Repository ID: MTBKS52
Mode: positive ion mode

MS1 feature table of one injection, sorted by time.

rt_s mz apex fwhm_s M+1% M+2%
1119 102.091 8.8e0 6 - -
1120 459.775 2.0e0 5 - -
1120 182.954 1.1e1 5 - -
1120 108.970 4.1e0 4 - -
1121 111.030 9.1e0 3 - -
1121 242.859 2.0e0 4 - -
1121 211.926 3.0e0 4 - -
1121 105.963 3.0e0 4 - -
1122 118.947 5.5e1 17 - -
1122 143.959 3.2e1 4 - -
1122 114.963 1.6e1 4 - -
1122 100.939 9.1e0 3 - -
1123 101.964 7.1e0 3 - -
1123 605.660 2.0e0 4 - -
1124 131.948 3.5e0 3 - -
1124 158.966 7.0e1 12 - -
1124 275.885 9.1e0 4 - -
1124 131.974 4.1e0 5 - -
1125 107.953 1.7e1 4 - -
1125 449.787 2.0e0 4 - -
1126 145.935 4.1e1 8 - -
1126 114.075 9.5e0 8 - -
1127 130.969 3.5e1 6 - -
1127 142.957 1.3e1 5 - -
1127 112.959 8.1e0 6 - -
1127 512.838 3.0e0 3 - -
1127 153.960 2.3e0 4 - -
1128 114.981 1.3e1 3 - -
1128 149.044 9.8e0 7 - -
1128 143.963 3.0e1 4 - -
1128 131.934 6.1e0 3 - -
1129 129.044 5.1e0 4 - -
1129 130.974 4.7e1 5 - -
1129 105.960 4.1e0 3 - -
1130 149.039 6.9e0 3 - -
1130 119.946 3.0e0 4 - -
1130 135.954 2.8e1 4 - -
1130 128.038 4.1e0 3 - -
1130 137.060 2.0e0 2 - -
1131 291.858 8.1e0 5 - -
1131 145.937 3.9e1 6 - -
1131 139.969 1.9e1 4 - -
1131 100.936 1.4e1 5 - -
1131 213.936 4.1e0 3 - -
1131 151.968 2.0e0 4 - -
1132 154.962 7.1e0 5 - -
1133 176.996 4.1e0 2 - -
1133 111.022 1.1e1 5 - -
1133 116.971 2.0e0 5 - -
1134 117.941 3.5e1 5 - -
1134 101.972 7.7e0 5 - -
1134 156.982 6.1e0 6 - -
1135 305.899 3.0e0 5 - -
1135 597.632 2.0e0 5 - -
1135 139.027 9.1e0 5 - -
1136 143.954 2.0e1 7 - -
1136 136.952 4.1e0 4 - -
1136 146.935 1.9e1 6 - -
1136 149.006 3.0e0 4 - -
1137 158.964 5.7e1 9 - -
1137 100.927 9.4e0 6 - -
1138 139.962 1.2e1 3 - -
1138 193.921 9.9e0 5 - -
1139 280.868 2.0e0 3 - -
1139 105.952 4.1e0 4 - -
1140 172.987 2.0e0 3 - -
1140 118.944 5.3e1 9 - -
1141 163.937 1.8e1 5 - -
1142 339.858 5.1e0 6 - -
1143 143.964 2.2e1 4 - -
1143 131.931 3.0e0 4 - -
1144 151.953 9.3e0 8 - -
1144 149.047 1.1e1 5 - -
1144 238.964 3.0e0 3 - -
1145 130.972 4.1e1 3 - -
1145 135.949 3.5e1 13 - -
1145 111.028 7.1e0 4 - -
1145 126.955 7.1e0 6 - -
1145 195.941 6.1e0 5 - -
1146 146.944 2.1e1 7 - -
1146 113.967 7.2e1 3 - -
1146 117.938 3.8e1 33 - -
1147 101.042 5.7e0 8 - -
1147 191.936 3.0e0 6 - -
1147 114.965 1.6e1 6 - -
1147 100.933 1.3e1 6 - -
1147 102.947 3.0e0 4 - -
1148 107.951 2.9e1 10 - -
1148 305.901 3.0e0 2 - -
1149 158.967 5.4e1 6 - -
1149 145.934 4.3e1 3 - -
1149 130.969 3.2e1 5 - -
1149 163.943 1.8e1 4 - -
1150 114.959 8.1e0 5 - -
1150 128.023 5.1e0 3 - -
1150 101.046 7.1e0 6 - -
1151 116.969 3.0e0 3 - -
1151 105.986 2.0e0 3 - -
1151 195.910 7.4e0 5 - -
1152 113.968 5.6e1 14 - -
